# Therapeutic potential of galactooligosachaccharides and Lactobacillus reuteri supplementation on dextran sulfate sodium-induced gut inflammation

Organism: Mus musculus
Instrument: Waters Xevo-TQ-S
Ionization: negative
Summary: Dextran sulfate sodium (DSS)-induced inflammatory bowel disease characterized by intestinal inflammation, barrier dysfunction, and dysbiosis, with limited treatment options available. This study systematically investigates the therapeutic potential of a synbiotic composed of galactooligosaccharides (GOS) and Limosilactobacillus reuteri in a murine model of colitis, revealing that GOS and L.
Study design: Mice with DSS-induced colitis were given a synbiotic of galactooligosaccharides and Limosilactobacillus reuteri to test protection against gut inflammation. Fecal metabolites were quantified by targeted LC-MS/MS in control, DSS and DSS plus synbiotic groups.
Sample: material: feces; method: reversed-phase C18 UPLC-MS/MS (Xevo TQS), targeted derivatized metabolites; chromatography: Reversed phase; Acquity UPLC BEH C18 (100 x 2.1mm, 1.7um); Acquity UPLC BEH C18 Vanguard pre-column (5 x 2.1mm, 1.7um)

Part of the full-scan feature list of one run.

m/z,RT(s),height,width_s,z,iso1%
237.000,150,4.1e5,4,-,-
239.900,151,4.5e3,2,-,-
307.900,151,2.4e4,2,-,-
270.000,154,6.2e3,2,-,-
300.000,155,2.9e4,4,-,-
280.900,155,4.3e6,4,-,-
325.900,155,1.6e4,2,-,-
251.100,156,6.5e5,4,-,-
239.900,157,5.2e3,1,-,-
209.900,158,4.6e5,4,-,-
300.000,158,4.7e4,1,-,-
270.000,158,4.1e3,1,-,-
263.100,158,2.2e5,4,-,-
325.900,158,1.6e4,3,-,-
307.900,159,3.1e4,1,-,-
300.000,161,3.3e4,1,-,-
325.900,163,9.1e3,3,-,-
322.000,163,1.9e5,4,-,-
443.100,164,4.7e4,3,-,-
325.900,164,1.8e4,1,-,-
239.900,165,3.0e3,2,-,-
251.100,166,2.6e5,6,-,-
209.900,167,9.8e3,4,-,-
325.900,168,6.3e3,1,-,-
270.000,168,6.4e2,1,-,-
280.900,170,1.1e4,2,-,-
322.000,170,2.8e3,2,-,-
325.900,170,4.6e3,2,-,-
239.900,171,4.5e3,1,-,-
476.100,172,1.6e4,1,-,-
307.900,172,1.1e5,3,-,-
280.900,173,7.1e3,2,-,-
263.100,175,1.1e5,4,-,-
325.900,176,1.1e4,2,-,-
209.900,176,2.8e3,1,-,-
457.920,177,1.1e4,1,-,-
270.000,178,5.7e3,1,-,-
